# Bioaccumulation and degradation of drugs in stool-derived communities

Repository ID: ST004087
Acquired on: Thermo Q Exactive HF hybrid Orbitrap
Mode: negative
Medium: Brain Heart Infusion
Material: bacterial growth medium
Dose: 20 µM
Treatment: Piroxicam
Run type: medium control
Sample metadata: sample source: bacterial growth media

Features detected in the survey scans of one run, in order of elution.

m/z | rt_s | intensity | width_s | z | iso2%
277.096 | 96 | 1.0e6 | 7 | - | -
239.077 | 96 | 9.0e5 | 3 | - | -
101.024 | 96 | 8.9e5 | 5 | - | -
218.960 | 96 | 7.6e5 | 5 | - | -
362.149 | 96 | 5.0e5 | 5 | - | -
440.166 | 96 | 3.5e5 | 11 | - | -
127.000 | 96 | 3.4e5 | 7 | - | -
383.144 | 96 | 3.0e5 | 4 | - | -
175.061 | 96 | 2.8e5 | 5 | - | -
253.093 | 96 | 2.7e5 | 5 | - | -
347.146 | 96 | 2.2e5 | 3 | - | -
286.061 | 96 | 1.7e5 | 3 | - | -
205.029 | 96 | 1.5e5 | 8 | - | -
283.021 | 96 | 1.3e5 | 19 | - | -
229.065 | 96 | 1.3e5 | 3 | - | -
61.987 | 96 | 1.0e6 | 6 | - | -
254.089 | 96 | 9.5e5 | 4 | - | -
177.022 | 96 | 9.0e5 | 7 | - | -
446.215 | 96 | 3.7e5 | 4 | - | -
191.002 | 96 | 3.6e5 | 5 | - | -
389.168 | 96 | 3.3e5 | 5 | - | -
181.017 | 96 | 2.9e5 | 8 | - | -
478.186 | 96 | 2.7e5 | 4 | - | -
189.040 | 96 | 2.5e5 | 5 | - | -
252.948 | 96 | 2.4e5 | 19 | - | -
614.287 | 96 | 2.3e5 | 5 | - | -
174.022 | 96 | 2.2e5 | 7 | - | -
363.029 | 96 | 1.7e5 | 13 | - | -
437.124 | 96 | 1.6e5 | 3 | - | -
163.006 | 96 | 1.6e5 | 5 | - | -
257.005 | 96 | 1.6e5 | 7 | - | -
621.326 | 96 | 1.5e5 | 5 | - | -
287.033 | 96 | 1.5e5 | 4 | - | -
301.012 | 96 | 1.4e5 | 17 | - | -
152.996 | 96 | 1.4e5 | 15 | - | -
238.072 | 96 | 1.4e5 | 2 | - | -
294.120 | 96 | 1.4e5 | 6 | - | -
83.013 | 96 | 1.3e5 | 4 | - | -
248.066 | 96 | 1.3e5 | 2 | - | -
451.139 | 96 | 1.3e5 | 2 | - | -
393.134 | 96 | 8.6e5 | 4 | 1 | -
129.019 | 96 | 7.6e5 | 7 | - | -
268.105 | 96 | 4.7e5 | 4 | - | -
376.174 | 96 | 4.3e5 | 4 | 1 | -
505.229 | 96 | 3.7e5 | 5 | - | -
279.093 | 96 | 3.5e5 | 7 | - | -
222.063 | 96 | 3.2e5 | 4 | - | -
779.293 | 96 | 2.1e5 | 5 | - | -
233.155 | 96 | 2.0e5 | 4 | - | -
263.104 | 96 | 2.0e5 | 7 | - | -
653.353 | 96 | 2.0e5 | 2 | - | -
460.231 | 96 | 1.9e5 | 5 | - | -
461.087 | 96 | 1.8e5 | 4 | - | -
172.020 | 96 | 1.5e5 | 4 | - | -
120.814 | 96 | 1.5e5 | 4 | - | -
188.056 | 97 | 7.3e5 | 12 | - | -
372.160 | 97 | 4.5e5 | 5 | - | -
197.042 | 97 | 4.0e5 | 5 | - | -
423.143 | 97 | 1.6e5 | 3 | - | -
345.130 | 97 | 1.5e5 | 5 | - | -
337.122 | 97 | 1.4e5 | 3 | - | -
235.003 | 97 | 1.3e5 | 8 | - | -
469.231 | 97 | 7.3e5 | 5 | 1 | -
60.279 | 97 | 7.2e5 | 5 | - | -
242.116 | 97 | 6.7e5 | 4 | - | -
94.994 | 97 | 6.3e5 | 16 | - | -
325.081 | 97 | 5.9e5 | 7 | - | -
243.044 | 97 | 3.3e5 | 5 | - | -
374.172 | 97 | 2.9e5 | 6 | - | -
107.035 | 97 | 2.9e5 | 5 | - | -
313.131 | 97 | 2.5e5 | 5 | - | -
134.484 | 97 | 2.2e5 | 4 | - | -
616.299 | 97 | 2.1e5 | 3 | - | -
331.022 | 97 | 2.0e5 | 12 | - | -
402.188 | 97 | 1.8e5 | 3 | - | -
133.611 | 97 | 1.8e5 | 4 | - | -
120.811 | 97 | 1.7e5 | 5 | - | -
139.006 | 97 | 1.7e5 | 7 | - | -
419.150 | 97 | 1.7e5 | 5 | - | -
242.175 | 97 | 1.6e5 | 5 | - | -
240.071 | 97 | 1.6e5 | 4 | - | -
403.172 | 97 | 1.4e5 | 11 | - | -
333.029 | 97 | 1.3e5 | 5 | - | -
197.129 | 98 | 1.4e6 | 6 | 1 | -
60.280 | 98 | 7.1e5 | 5 | - | -
180.052 | 98 | 5.5e5 | 5 | - | -
285.055 | 98 | 4.7e5 | 6 | - | -
387.050 | 98 | 4.0e5 | 5 | - | -
170.023 | 98 | 4.0e5 | 5 | - | -
113.007 | 98 | 3.3e5 | 12 | - | -
527.182 | 98 | 2.6e5 | 4 | - | -
327.078 | 98 | 2.1e5 | 5 | - | -
224.005 | 98 | 1.7e5 | 6 | - | -
458.178 | 98 | 1.7e5 | 2 | - | -
339.096 | 98 | 1.5e5 | 7 | - | -
536.309 | 98 | 1.4e5 | 5 | - | -
317.088 | 98 | 1.4e5 | 3 | - | -
60.530 | 98 | 1.3e5 | 5 | - | -
358.162 | 98 | 2.3e5 | 5 | - | -
312.053 | 98 | 1.6e5 | 3 | - | -
281.026 | 98 | 1.6e5 | 8 | - | -
205.009 | 98 | 1.3e5 | 6 | - | -
220.098 | 99 | 5.7e5 | 5 | - | -
140.035 | 99 | 4.7e5 | 7 | - | -
167.056 | 99 | 3.6e5 | 5 | - | -
341.045 | 99 | 3.4e5 | 5 | - | -
309.107 | 99 | 3.0e5 | 6 | - | -
450.188 | 99 | 1.9e5 | 3 | - | -
285.019 | 99 | 1.8e5 | 5 | - | -
583.171 | 99 | 1.5e5 | 4 | - | -
427.041 | 99 | 1.3e5 | 7 | - | -
208.061 | 99 | 4.7e5 | 8 | - | -
395.077 | 99 | 2.4e5 | 2 | - | -
437.241 | 99 | 1.7e5 | 13 | - | -
188.932 | 99 | 1.3e5 | 6 | - | -
237.007 | 99 | 2.9e5 | 4 | - | -
494.122 | 99 | 2.2e5 | 4 | - | -
121.297 | 99 | 1.9e5 | 4 | - | -
134.019 | 100 | 5.7e5 | 4 | - | -
518.226 | 100 | 3.7e5 | 4 | - | -
299.034 | 100 | 3.1e5 | 5 | - | -
141.018 | 100 | 2.8e5 | 3 | - | -
529.125 | 100 | 2.8e5 | 2 | - | -
471.173 | 100 | 2.7e5 | 3 | - | -
361.089 | 100 | 1.9e5 | 5 | - | -
460.122 | 100 | 1.5e5 | 3 | - | -
121.299 | 100 | 1.3e5 | 4 | - | -
342.987 | 100 | 1.2e6 | 4 | 1 | -
495.118 | 100 | 1.1e6 | 3 | 1 | -
333.094 | 100 | 8.3e5 | 4 | 1 | -
244.082 | 100 | 6.3e5 | 8 | - | -
452.131 | 100 | 5.3e5 | 4 | 1 | -
135.011 | 100 | 4.9e5 | 3 | - | -
311.050 | 100 | 3.9e5 | 3 | - | -
373.089 | 100 | 2.7e5 | 5 | - | -
232.029 | 100 | 1.5e5 | 3 | - | -
453.082 | 100 | 1.5e5 | 4 | - | -
542.226 | 100 | 1.4e5 | 3 | - | -
327.024 | 101 | 1.4e6 | 4 | - | -
110.024 | 101 | 8.3e5 | 4 | - | -
329.021 | 101 | 4.0e5 | 5 | - | -
379.082 | 101 | 3.8e5 | 3 | - | -
459.174 | 101 | 3.5e5 | 2 | - | -
404.131 | 101 | 2.8e5 | 3 | - | -
413.183 | 101 | 2.5e5 | 4 | - | -
391.136 | 101 | 2.1e5 | 3 | - | -
432.126 | 101 | 1.9e5 | 3 | - | -
360.998 | 101 | 1.6e5 | 4 | - | -
60.766 | 101 | 8.9e5 | 4 | - | -
60.765 | 101 | 6.0e5 | 5 | - | -
200.056 | 101 | 5.8e5 | 5 | - | -
244.059 | 101 | 5.3e5 | 4 | - | -
339.065 | 101 | 5.2e5 | 5 | - | -
72.268 | 101 | 5.2e5 | 4 | - | -
72.266 | 101 | 5.0e5 | 5 | - | -
388.993 | 101 | 3.9e5 | 3 | - | -
381.061 | 101 | 3.8e5 | 4 | - | -
487.132 | 101 | 3.8e5 | 3 | - | -
152.035 | 101 | 3.1e5 | 5 | - | -
344.074 | 101 | 3.0e5 | 3 | - | -
288.109 | 101 | 2.5e5 | 7 | - | -
371.071 | 101 | 2.3e5 | 3 | - | -
534.294 | 101 | 2.1e5 | 8 | - | -
383.991 | 101 | 1.8e5 | 4 | - | -
517.215 | 101 | 1.7e5 | 3 | - | -
66.143 | 101 | 1.7e5 | 2 | - | -
421.068 | 101 | 1.6e5 | 4 | - | -
89.264 | 101 | 1.5e5 | 4 | - | -
403.077 | 101 | 1.5e5 | 3 | - | -
153.030 | 101 | 1.5e5 | 3 | - | -
184.958 | 101 | 1.4e5 | 3 | - | -
97.029 | 101 | 1.3e5 | 4 | - | -
242.001 | 101 | 1.3e5 | 3 | - | -
385.089 | 102 | 4.5e5 | 4 | - | -
405.115 | 102 | 3.6e5 | 5 | - | -
341.039 | 102 | 3.4e5 | 3 | - | -
375.116 | 102 | 3.2e5 | 2 | - | -
570.242 | 102 | 2.9e5 | 4 | - | -
234.956 | 102 | 2.6e5 | 5 | - | -
416.131 | 102 | 2.3e5 | 4 | - | -
421.093 | 102 | 2.1e5 | 4 | - | -
347.073 | 102 | 1.1e6 | 4 | 1 | -
448.158 | 102 | 9.2e5 | 3 | 1 | -
136.028 | 102 | 5.8e5 | 4 | - | -
451.067 | 102 | 4.3e5 | 3 | - | -
118.040 | 102 | 4.1e5 | 6 | - | -
503.200 | 102 | 3.2e5 | 4 | - | -
504.184 | 102 | 2.7e5 | 3 | - | -
507.140 | 102 | 2.5e5 | 3 | - | -
389.062 | 102 | 2.4e5 | 4 | - | -
328.027 | 102 | 2.0e5 | 3 | - | -
517.148 | 102 | 1.8e5 | 2 | - | -
472.103 | 102 | 1.6e5 | 5 | - | -
496.157 | 102 | 1.6e5 | 3 | - | -
181.036 | 102 | 1.5e5 | 4 | - | -
173.926 | 102 | 1.5e5 | 8 | - | -
190.017 | 102 | 1.5e5 | 7 | - | -
379.101 | 102 | 1.1e6 | 3 | - | -
435.119 | 102 | 6.9e5 | 3 | 1 | -
518.145 | 102 | 6.8e5 | 3 | - | -
262.039 | 102 | 5.1e5 | 6 | - | -
92.024 | 102 | 4.2e5 | 4 | - | -
245.114 | 102 | 3.9e5 | 5 | - | -
141.019 | 102 | 3.7e5 | 5 | - | -
103.003 | 102 | 3.4e5 | 8 | - | -
493.125 | 102 | 2.1e5 | 4 | - | -
96.959 | 102 | 2.0e5 | 5 | - | -
100.003 | 102 | 1.8e5 | 12 | - | -
572.258 | 102 | 1.5e5 | 4 | - | -
329.135 | 103 | 7.1e5 | 6 | - | -
322.105 | 103 | 6.5e5 | 5 | 1 | -
260.114 | 103 | 5.3e5 | 5 | - | -
370.100 | 103 | 3.6e5 | 2 | - | -
386.132 | 103 | 3.3e5 | 7 | - | -
349.127 | 103 | 3.3e5 | 2 | - | -
347.111 | 103 | 3.1e5 | 3 | - | -
358.199 | 103 | 2.6e5 | 8 | - | -
402.129 | 103 | 2.2e5 | 2 | - | -
220.065 | 103 | 2.1e5 | 6 | - | -
299.016 | 103 | 2.0e5 | 13 | - | -
301.012 | 103 | 1.5e5 | 6 | - | -
310.551 | 103 | 1.4e5 | 4 | - | -
296.125 | 103 | 1.3e5 | 6 | - | -
245.077 | 103 | 1.3e5 | 3 | - | -
263.071 | 103 | 6.9e5 | 6 | - | -
488.179 | 103 | 4.0e5 | 3 | - | -
471.185 | 103 | 3.2e5 | 3 | - | -
335.111 | 103 | 3.0e5 | 3 | - | -
291.083 | 103 | 1.7e5 | 4 | - | -
98.024 | 103 | 1.5e5 | 15 | - | -
214.085 | 103 | 1.3e5 | 5 | - | -
194.988 | 103 | 1.3e5 | 6 | - | -
476.179 | 104 | 6.5e5 | 3 | - | -
567.196 | 104 | 6.1e5 | 3 | 1 | -
317.978 | 104 | 3.6e5 | 4 | - | -
490.194 | 104 | 2.5e5 | 4 | - | -
204.981 | 104 | 2.5e5 | 6 | - | -
413.168 | 104 | 2.5e5 | 3 | - | -
314.136 | 104 | 1.8e5 | 11 | - | -
107.035 | 104 | 1.4e5 | 4 | - | -
244.094 | 104 | 1.4e5 | 3 | - | -
198.088 | 104 | 1.4e6 | 5 | 1 | -
188.002 | 104 | 1.3e6 | 5 | - | -
191.049 | 104 | 9.2e5 | 3 | - | -
201.088 | 104 | 7.0e5 | 5 | - | -
399.152 | 104 | 6.2e5 | 2 | - | -
169.098 | 104 | 5.9e5 | 4 | - | -
383.132 | 104 | 5.1e5 | 6 | - | -
421.134 | 104 | 3.8e5 | 2 | - | -
408.116 | 104 | 3.7e5 | 4 | - | -
300.157 | 104 | 3.4e5 | 4 | - | -
411.153 | 104 | 3.4e5 | 2 | - | -
200.069 | 104 | 3.1e5 | 3 | - | -
305.042 | 104 | 3.0e5 | 3 | - | -
127.050 | 104 | 2.6e5 | 4 | - | -
273.109 | 104 | 2.5e5 | 13 | - | -
310.997 | 104 | 2.4e5 | 4 | - | -
433.134 | 104 | 2.2e5 | 3 | - | -
292.083 | 104 | 2.0e5 | 4 | - | -
249.019 | 104 | 1.9e5 | 11 | - | -
279.060 | 104 | 1.9e5 | 3 | - | -
247.039 | 104 | 1.7e5 | 4 | - | -
412.088 | 104 | 1.6e5 | 4 | - | -
212.069 | 104 | 1.3e5 | 4 | - | -
92.006 | 104 | 1.3e5 | 32 | - | -
508.216 | 105 | 1.6e6 | 5 | 1 | -
281.088 | 105 | 1.4e6 | 6 | 1 | -
541.173 | 105 | 1.4e6 | 3 | 1 | -
78.025 | 105 | 1.1e6 | 4 | - | -
78.023 | 105 | 1.0e6 | 4 | - | -
148.043 | 105 | 9.2e5 | 4 | - | -
512.157 | 105 | 8.6e5 | 2 | 1 | -
155.082 | 105 | 8.1e5 | 3 | - | -
298.997 | 105 | 6.9e5 | 4 | - | -
458.146 | 105 | 6.1e5 | 3 | - | -
167.082 | 105 | 5.9e5 | 3 | - | -
411.225 | 105 | 5.4e5 | 5 | - | -
136.991 | 105 | 5.3e5 | 5 | - | -
350.051 | 105 | 4.8e5 | 3 | - | -
139.051 | 105 | 4.7e5 | 3 | - | -
267.060 | 105 | 4.2e5 | 4 | - | -
273.146 | 105 | 3.3e5 | 12 | - | -
426.244 | 105 | 3.2e5 | 9 | - | -
201.034 | 105 | 2.9e5 | 3 | - | -
364.066 | 105 | 2.8e5 | 3 | - | -
235.082 | 105 | 2.6e5 | 5 | - | -
263.104 | 105 | 2.4e5 | 4 | - | -
475.159 | 105 | 2.3e5 | 3 | - | -
349.075 | 105 | 2.0e5 | 5 | - | -
328.152 | 105 | 2.0e5 | 6 | - | -
116.542 | 105 | 1.9e5 | 3 | - | -
313.650 | 105 | 1.8e5 | 5 | - | -
299.125 | 105 | 1.8e5 | 6 | - | -
78.274 | 105 | 1.8e5 | 4 | - | -
175.024 | 105 | 1.7e5 | 4 | - | -
267.010 | 105 | 1.7e5 | 13 | - | -
349.013 | 105 | 1.5e5 | 16 | - | -
291.008 | 105 | 1.5e5 | 2 | - | -
78.275 | 105 | 1.5e5 | 4 | - | -
313.013 | 105 | 1.4e5 | 5 | - | -
271.021 | 105 | 1.4e5 | 6 | - | -
80.964 | 105 | 1.4e5 | 4 | - | -
232.932 | 105 | 1.3e5 | 4 | - | -
283.021 | 105 | 1.3e5 | 4 | - | -
249.055 | 105 | 1.5e6 | 5 | - | -
321.109 | 105 | 7.6e5 | 3 | - | -
366.014 | 105 | 7.0e5 | 5 | 1 | -
354.106 | 105 | 4.8e5 | 6 | - | -
474.094 | 105 | 4.0e5 | 3 | - | -
412.020 | 105 | 3.0e5 | 6 | - | -
540.176 | 105 | 3.0e5 | 3 | - | -
425.143 | 105 | 2.2e5 | 5 | - | -
453.072 | 105 | 2.2e5 | 2 | - | -
297.055 | 105 | 1.5e5 | 2 | - | -
132.029 | 105 | 1.5e5 | 6 | - | -
385.173 | 105 | 1.4e5 | 3 | - | -
79.956 | 105 | 1.3e5 | 4 | - | -
291.099 | 105 | 9.4e5 | 3 | - | -
526.227 | 105 | 3.4e5 | 3 | - | -
190.072 | 105 | 2.2e5 | 3 | - | -
558.196 | 105 | 1.8e5 | 2 | - | -
428.204 | 105 | 1.5e5 | 3 | - | -
352.048 | 105 | 1.4e5 | 3 | - | -
167.001 | 105 | 1.3e5 | 5 | - | -
404.088 | 105 | 1.3e5 | 3 | - | -
72.992 | 105 | 1.3e5 | 7 | - | -
211.028 | 106 | 2.5e5 | 3 | - | -
252.088 | 106 | 2.1e5 | 11 | - | -
373.123 | 106 | 1.9e5 | 3 | - | -
290.034 | 106 | 1.9e5 | 4 | - | -
368.183 | 106 | 1.7e5 | 6 | - | -
187.018 | 106 | 1.7e5 | 5 | - | -
159.046 | 106 | 1.4e5 | 4 | - | -
75.008 | 106 | 8.2e5 | 2 | - | -
358.144 | 106 | 4.4e5 | 5 | 1 | -
428.142 | 106 | 3.4e5 | 3 | - | -
328.188 | 107 | 8.7e5 | 6 | 1 | -
87.008 | 107 | 5.9e5 | 2 | - | -
362.092 | 107 | 3.7e5 | 6 | - | -
128.959 | 107 | 1.8e5 | 21 | - | -
290.115 | 107 | 6.4e5 | 3 | - | -
356.121 | 107 | 4.8e5 | 6 | 1 | -
348.178 | 107 | 4.3e5 | 3 | - | -
360.178 | 107 | 2.1e5 | 3 | - | -
336.120 | 107 | 2.0e5 | 4 | - | -
453.211 | 107 | 1.7e5 | 4 | - | -
141.019 | 107 | 1.6e5 | 3 | - | -
378.124 | 107 | 1.4e5 | 2 | - | -
333.094 | 107 | 1.3e5 | 3 | - | -
89.024 | 108 | 1.6e6 | 3 | - | -
146.938 | 108 | 1.2e6 | 37 | - | -
319.078 | 108 | 7.9e5 | 4 | 1 | -
162.042 | 108 | 4.4e5 | 3 | - | -
362.193 | 108 | 1.3e5 | 3 | - | -
250.057 | 108 | 2.7e5 | 3 | - | -
102.948 | 108 | 2.5e5 | 10 | - | -
338.110 | 108 | 1.7e5 | 3 | - | -
113.035 | 108 | 1.6e6 | 2 | - | -
186.113 | 108 | 9.5e5 | 5 | 1 | -
204.051 | 108 | 2.3e5 | 3 | - | -
184.074 | 108 | 1.7e5 | 4 | - | -
282.156 | 108 | 1.6e5 | 3 | - | -
165.078 | 109 | 5.4e5 | 3 | - | -
309.101 | 109 | 2.3e5 | 3 | - | -
294.028 | 109 | 2.2e5 | 4 | - | -
280.068 | 109 | 2.1e5 | 3 | - | -
350.143 | 109 | 2.0e5 | 3 | - | -
114.019 | 109 | 1.9e5 | 6 | - | -
211.083 | 109 | 1.5e5 | 3 | - | -
188.933 | 109 | 1.3e5 | 9 | - | -
224.114 | 109 | 6.6e5 | 3 | 1 | -
241.083 | 109 | 4.4e5 | 8 | - | -
312.167 | 109 | 1.8e5 | 3 | - | -
143.045 | 110 | 1.0e6 | 4 | 1 | -
245.078 | 110 | 4.9e5 | 4 | 1 | -
254.125 | 110 | 2.6e5 | 3 | - | -
174.933 | 110 | 2.3e5 | 5 | - | -
169.061 | 110 | 2.1e5 | 3 | - | -
197.056 | 110 | 1.7e5 | 6 | - | -
263.089 | 110 | 1.4e5 | 3 | - | -
425.241 | 111 | 1.1e6 | 9 | - | -
184.061 | 111 | 7.8e5 | 3 | - | -
313.114 | 111 | 4.5e5 | 3 | - | -
298.054 | 111 | 1.8e5 | 2 | - | -
93.045 | 111 | 1.4e5 | 3 | - | -
745.358 | 111 | 7.0e5 | 5 | 1 | -
255.072 | 111 | 6.4e5 | 4 | - | -
99.044 | 111 | 4.3e5 | 4 | - | -
261.088 | 111 | 2.4e5 | 4 | - | -
494.201 | 111 | 1.7e5 | 4 | - | -
323.098 | 111 | 1.5e5 | 2 | - | -
101.004 | 111 | 1.3e5 | 5 | - | -
376.209 | 111 | 1.3e5 | 4 | - | -
275.039 | 111 | 3.3e5 | 4 | - | -
215.049 | 111 | 3.0e5 | 4 | - | -
119.034 | 112 | 8.0e5 | 12 | - | -
200.056 | 112 | 3.5e5 | 4 | - | -
508.278 | 112 | 1.5e5 | 3 | - | -
270.146 | 112 | 1.4e5 | 8 | - | -
209.104 | 112 | 1.9e5 | 3 | - | -
